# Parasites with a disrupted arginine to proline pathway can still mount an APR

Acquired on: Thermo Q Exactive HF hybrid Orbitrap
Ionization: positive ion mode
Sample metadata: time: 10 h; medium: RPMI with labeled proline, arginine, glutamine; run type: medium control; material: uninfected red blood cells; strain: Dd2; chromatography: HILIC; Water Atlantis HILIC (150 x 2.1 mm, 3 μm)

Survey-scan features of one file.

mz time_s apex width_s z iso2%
159.969 834 6.3e5 2 - -
199.189 834 5.0e5 1 - -
216.085 835 1.5e6 44 - -
141.000 835 8.3e5 4 - -
141.959 836 3.5e6 5 - -
158.027 836 2.2e6 6 - -
74.096 836 1.2e6 2 - -
118.086 836 1.2e6 6 - -
159.969 836 6.9e5 3 - -
118.065 836 6.0e5 5 - -
167.013 836 4.4e5 2 - -
125.986 838 1.4e6 6 - -
144.982 838 1.0e6 4 - -
159.969 838 5.8e5 3 - -
146.165 838 4.3e5 4 - -
100.076 839 2.8e6 3 - -
144.982 839 9.0e5 1 - -
130.159 839 8.5e5 5 - -
118.086 839 1.2e6 2 - -
84.960 839 5.7e5 2 - -
118.065 840 5.5e5 2 - -
102.128 840 4.7e5 3 - -
196.170 840 3.0e6 8 1 -
141.000 840 7.0e5 2 - -
146.165 840 4.2e5 2 - -
158.027 841 2.0e6 2 - -
84.960 841 5.7e5 1 - -
141.000 842 8.2e5 7 - -
84.960 842 5.9e5 2 - -
118.065 842 5.5e5 2 - -
102.128 842 4.6e5 2 - -
146.980 842 4.1e5 2 - -
196.170 842 3.0e6 9 - -
141.959 842 3.0e6 3 - -
172.133 842 1.1e6 8 - -
144.982 842 1.0e6 3 - -
159.969 842 5.9e5 2 - -
167.013 842 4.7e5 8 - -
100.076 843 3.0e6 3 1 -
74.096 843 1.3e6 4 - -
146.165 843 4.9e5 8 - -
124.087 844 4.2e5 14 - -
118.065 844 5.3e5 3 - -
158.027 844 2.4e6 3 - -
84.960 845 5.5e5 4 - -
125.986 845 1.4e6 3 - -
144.982 845 9.3e5 3 - -
130.159 846 8.7e5 7 - -
102.128 846 4.7e5 1 - -
159.969 848 6.0e5 6 - -
100.076 848 2.9e6 3 - -
118.086 848 1.1e6 2 - -
214.094 849 4.8e5 3 - -
102.128 849 4.4e5 2 - -
172.133 850 1.1e6 1 - -
141.959 850 3.2e6 11 - -
196.170 850 2.9e6 9 - -
167.013 850 4.7e5 2 - -
146.165 850 4.1e5 3 - -
84.960 851 6.3e5 6 - -
125.986 852 1.4e6 6 - -
118.086 852 1.2e6 3 - -
172.133 852 1.1e6 2 - -
130.159 852 8.2e5 4 - -
199.189 852 5.9e5 3 - -
118.065 852 5.4e5 1 - -
194.115 852 5.1e5 47 - -
167.013 852 4.9e5 1 - -
125.986 852 1.3e6 1 - -
74.096 853 1.2e6 8 - -
130.159 853 8.3e5 4 - -
159.969 853 6.1e5 4 - -
144.982 854 7.9e5 3 - -
141.000 854 7.8e5 3 - -
118.065 854 5.5e5 2 - -
167.013 854 4.6e5 4 - -
125.986 854 1.3e6 2 - -
172.133 854 1.1e6 3 - -
146.165 854 4.2e5 3 - -
144.982 855 8.7e5 3 - -
125.986 855 1.3e6 2 - -
159.969 855 8.2e5 2 - -
146.980 855 4.1e5 3 - -
100.076 856 2.9e6 3 - -
113.964 856 4.1e5 6 - -
158.027 856 2.6e6 7 - -
216.085 856 1.6e6 18 - -
231.116 856 9.5e5 23 - -
141.000 856 9.2e5 4 - -
84.960 857 6.1e5 4 - -
100.076 858 2.8e6 4 - -
158.027 858 1.9e6 1 - -
187.225 858 1.7e6 1 - -
118.086 858 1.2e6 1 - -
231.116 858 8.6e5 4 - -
102.128 858 4.5e5 4 - -
113.964 858 4.3e5 9 - -
194.116 858 4.3e5 1 - -
141.959 859 3.8e6 3 - -
74.096 859 1.1e6 1 - -
130.159 859 8.3e5 3 - -
118.065 859 5.2e5 1 - -
146.165 859 4.2e5 6 - -
100.076 859 2.9e6 2 - -
196.170 859 2.9e6 3 - -
74.096 859 1.1e6 2 - -
141.000 860 7.5e5 3 - -
124.087 860 4.2e5 2 - -
216.085 860 1.4e6 4 - -
214.093 860 4.6e5 2 - -
125.986 861 1.4e6 3 - -
118.086 861 1.2e6 3 - -
279.093 861 1.9e6 202 - -
74.096 861 1.2e6 2 - -
172.133 861 1.1e6 4 - -
199.189 861 5.5e5 5 1 -
167.013 861 5.0e5 9 - -
102.128 861 4.7e5 2 - -
100.076 862 2.9e6 1 - -
141.958 862 3.1e6 2 - -
118.086 862 1.1e6 2 - -
172.133 862 1.1e6 14 - -
84.960 862 5.5e5 4 - -
74.096 863 1.2e6 1 - -
146.165 863 4.0e5 2 - -
74.096 864 1.2e6 1 - -
141.000 864 8.3e5 2 1 -
216.085 864 1.5e6 14 - -
141.959 864 3.1e6 1 - -
100.076 864 2.8e6 2 1 -
125.986 864 1.3e6 2 - -
118.086 864 1.1e6 2 - -
130.159 864 8.2e5 2 - -
84.960 864 5.6e5 3 - -
102.128 864 4.5e5 2 - -
100.076 865 2.9e6 7 - -
159.969 865 7.9e5 5 1 -
146.980 866 4.3e5 5 - -
144.982 866 8.9e5 11 - -
118.065 866 5.6e5 9 - -
84.960 866 5.6e5 2 - -
159.969 866 6.7e5 2 - -
167.013 866 4.6e5 3 - -
187.225 867 1.6e6 2 - -
130.159 867 7.8e5 2 - -
118.086 867 1.1e6 3 - -
74.096 868 1.2e6 2 - -
125.986 869 1.2e6 3 - -
182.985 869 3.2e6 60 - -
158.027 869 2.0e6 1 - -
187.225 869 1.8e6 2 - -
159.969 869 9.0e5 5 - -
84.960 869 5.4e5 2 - -
113.964 869 4.8e5 2 - -
102.128 869 4.6e5 6 - -
97.969 869 4.4e5 30 - -
167.013 869 4.3e5 2 - -
184.986 869 4.1e5 2 - -
146.165 869 4.0e5 3 - -
125.986 870 1.3e6 2 - -
84.960 870 6.2e5 2 - -
118.065 870 6.0e5 5 - -
197.173 871 3.9e5 2 1 -
74.096 872 1.2e6 4 - -
144.982 872 9.6e5 3 - -
146.980 872 4.4e5 4 - -
100.076 872 2.7e6 2 - -
74.096 872 1.1e6 2 - -
158.027 872 2.3e6 7 - -
141.000 872 7.9e5 7 - -
102.128 873 4.1e5 5 - -
167.013 873 4.8e5 5 - -
100.076 874 2.9e6 2 - -
196.170 874 2.8e6 14 - -
125.986 874 1.4e6 2 - -
130.159 874 8.4e5 6 - -
159.969 874 5.5e5 2 - -
146.165 874 4.4e5 1 - -
100.076 874 2.9e6 1 - -
144.982 875 8.7e5 1 - -
159.969 875 5.9e5 2 - -
167.013 875 4.8e5 3 - -
118.065 876 5.4e5 3 - -
74.096 876 1.2e6 2 - -
199.189 876 5.0e5 1 1 -
216.085 876 1.4e6 2 - -
125.986 877 1.2e6 1 - -
141.959 877 2.7e6 2 - -
102.128 877 4.3e5 3 - -
187.225 878 1.7e6 1 - -
125.986 878 1.4e6 5 - -
74.096 878 1.2e6 2 - -
118.086 878 1.2e6 1 - -
172.133 878 1.1e6 1 - -
144.982 878 9.2e5 4 - -
130.159 878 8.4e5 3 - -
159.969 878 5.8e5 2 - -
146.980 878 4.3e5 2 - -
118.065 878 5.4e5 2 - -
118.086 879 1.2e6 3 - -
172.133 879 1.1e6 4 - -
84.960 879 5.9e5 9 - -
167.013 879 4.5e5 3 - -
146.980 879 4.0e5 1 - -
74.096 880 1.2e6 5 - -
141.000 880 7.5e5 2 - -
130.159 881 8.4e5 4 - -
102.128 881 4.0e5 4 - -
144.982 882 8.3e5 1 - -
84.960 882 5.7e5 2 - -
141.959 883 3.0e6 3 - -
159.969 883 6.0e5 2 - -
118.086 883 1.1e6 3 - -
130.159 883 8.0e5 1 - -
84.960 883 5.2e5 1 - -
167.013 883 4.7e5 3 - -
146.980 883 4.1e5 5 - -
144.982 884 9.4e5 4 - -
159.969 884 5.6e5 1 - -
74.096 885 1.2e6 10 - -
118.086 885 1.2e6 2 - -
216.085 885 1.5e6 20 - -
231.116 885 1.1e6 35 - -
197.173 885 4.0e5 11 - -
141.000 885 7.9e5 5 - -
167.013 886 5.1e5 2 - -
194.115 886 4.7e5 10 - -
130.159 886 8.3e5 2 - -
84.960 887 5.7e5 2 - -
100.076 887 3.1e6 2 - -
141.000 887 8.7e5 1 - -
124.087 887 4.0e5 12 - -
146.980 888 4.5e5 4 - -
118.065 888 5.8e5 2 - -
141.959 889 3.1e6 3 - -
100.076 889 2.9e6 3 - -
125.986 889 1.3e6 3 - -
84.960 889 5.3e5 1 - -
118.086 889 1.2e6 5 - -
130.159 889 8.5e5 2 - -
167.013 889 5.1e5 2 - -
118.065 890 4.4e5 3 - -
159.969 890 6.6e5 5 - -
146.980 890 4.5e5 2 - -
167.013 891 4.6e5 4 - -
187.225 891 1.5e6 2 - -
84.960 891 5.7e5 3 - -
141.000 892 8.3e5 3 - -
118.065 892 5.4e5 7 - -
125.986 892 1.3e6 3 - -
197.173 892 4.1e5 4 1 -
102.128 892 4.0e5 2 - -
124.087 892 3.9e5 5 - -
74.096 893 1.1e6 1 - -
84.960 893 5.6e5 5 - -
74.096 894 1.2e6 6 - -
141.000 894 7.8e5 1 - -
100.076 894 2.8e6 1 - -
167.013 895 4.5e5 1 - -
141.000 895 7.9e5 3 - -
159.969 895 6.6e5 6 - -
141.959 896 3.3e6 2 - -
196.170 896 3.0e6 56 - -
172.133 896 1.2e6 15 - -
118.086 896 1.1e6 4 - -
144.982 896 1.1e6 5 - -
146.980 896 4.4e5 1 - -
100.076 896 3.0e6 3 - -
187.225 896 1.5e6 1 - -
130.159 896 8.1e5 1 - -
100.076 897 2.6e6 1 - -
100.076 898 2.9e6 2 - -
125.986 898 1.4e6 2 - -
124.087 898 4.2e5 6 - -
118.086 898 1.2e6 1 - -
197.173 898 4.0e5 4 1 -
146.980 898 4.7e5 2 - -
118.065 898 5.6e5 2 - -
130.159 899 8.9e5 9 - -
167.013 899 5.2e5 4 - -
102.128 899 4.1e5 6 - -
74.096 899 1.2e6 10 - -
141.000 899 7.0e5 2 - -
100.076 900 2.9e6 2 - -
118.065 900 5.5e5 2 - -
167.013 900 5.0e5 3 - -
100.076 901 2.8e6 1 - -
144.982 901 1.1e6 1 - -
141.959 901 3.2e6 8 - -
146.980 901 4.9e5 3 - -
194.115 901 4.2e5 3 - -
118.086 901 1.2e6 3 - -
125.986 902 1.4e6 3 - -
144.982 902 1.0e6 6 - -
146.980 902 4.8e5 2 - -
118.065 903 5.5e5 2 - -
187.225 903 1.6e6 1 - -
141.000 903 7.9e5 3 - -
118.065 904 5.8e5 1 - -
124.087 904 4.3e5 7 - -
216.085 904 1.5e6 16 - -
102.128 904 4.2e5 3 - -
197.173 904 3.9e5 6 1 -
84.960 904 6.1e5 3 - -
194.115 904 4.3e5 6 - -
100.076 905 2.9e6 2 - -
125.986 905 1.3e6 3 - -
118.086 905 1.2e6 3 - -
172.133 905 1.1e6 10 - -
167.013 905 4.7e5 6 - -
141.959 906 3.3e6 1 - -
100.076 906 3.0e6 3 1 -
125.986 906 1.4e6 2 - -
102.128 906 3.9e5 1 - -
118.065 906 5.3e5 2 - -
231.116 907 9.5e5 33 - -
141.000 908 8.2e5 6 - -
125.986 908 1.3e6 3 - -
118.086 908 1.1e6 3 - -
130.159 908 7.8e5 3 - -
144.982 909 8.8e5 3 - -
197.173 910 3.9e5 4 - -
141.959 911 3.7e6 5 - -
100.076 911 2.9e6 1 - -
84.960 911 5.9e5 2 - -
167.013 911 5.1e5 5 - -
118.086 911 1.2e6 3 - -
144.982 911 1.1e6 4 - -
146.980 911 5.1e5 4 - -
102.128 911 4.3e5 3 - -
194.115 911 4.2e5 3 - -
124.087 911 4.0e5 3 - -
100.076 912 2.7e6 2 - -
113.964 912 3.9e5 3 - -
84.960 912 5.2e5 1 - -
182.985 913 3.0e6 42 1 9
100.076 913 2.9e6 2 - -
125.986 913 1.3e6 5 - -
118.086 913 1.2e6 2 - -
146.980 913 5.5e5 7 - -
84.960 913 5.3e5 1 - -
167.013 913 4.4e5 1 - -
118.066 913 5.1e5 3 - -
194.115 914 4.5e5 3 - -
84.960 914 6.1e5 3 - -
102.128 914 4.2e5 2 - -
206.152 915 4.3e5 2 2 -
197.173 915 4.1e5 3 - -
100.076 916 3.0e6 3 - -
158.027 916 2.4e6 41 - -
216.085 916 1.5e6 11 - -
118.065 916 5.7e5 7 - -
74.096 916 1.2e6 10 - -
187.225 916 1.6e6 1 - -
194.115 917 3.9e5 2 - -
100.076 918 2.9e6 1 - -
187.225 918 1.6e6 1 - -
144.982 918 1.3e6 8 - -
159.969 918 8.6e5 12 - -
113.964 918 4.3e5 1 - -
130.159 919 7.0e5 1 - -
102.128 919 4.0e5 5 - -
146.980 919 5.4e5 3 - -
100.076 919 2.8e6 1 - -
182.985 920 2.8e6 3 - -
125.986 920 1.3e6 4 - -
167.013 920 5.2e5 13 - -
100.076 921 2.9e6 2 - -
118.065 921 5.3e5 4 - -
141.959 922 3.7e6 2 - -
124.087 922 4.0e5 1 - -
182.985 924 3.0e6 7 - -
125.986 924 1.3e6 2 - -
118.086 924 1.3e6 10 - -
172.133 924 1.2e6 17 - -
130.159 924 8.4e5 6 - -
159.969 924 8.2e5 2 1 -
146.980 924 5.1e5 3 - -
113.964 924 4.8e5 7 - -
124.087 924 4.2e5 15 - -
84.960 924 5.9e5 8 - -
194.115 924 4.7e5 4 - -
141.000 924 8.0e5 4 - -
187.225 924 1.5e6 1 - -
199.189 924 5.0e5 2 1 -
144.982 925 9.7e5 2 - -
159.969 925 6.1e5 2 1 -
100.076 925 2.9e6 3 - -
74.096 925 1.2e6 9 - -
118.086 925 1.2e6 4 - -
206.654 926 8.5e5 13 - -
187.225 926 1.7e6 1 - -
118.065 926 5.5e5 2 - -
167.013 926 4.7e5 3 - -
102.128 926 3.8e5 6 - -
144.982 927 8.5e5 4 - -
84.960 927 5.5e5 3 - -
206.152 927 3.7e6 17 - -
125.986 928 1.4e6 5 - -
141.000 928 8.3e5 3 - -
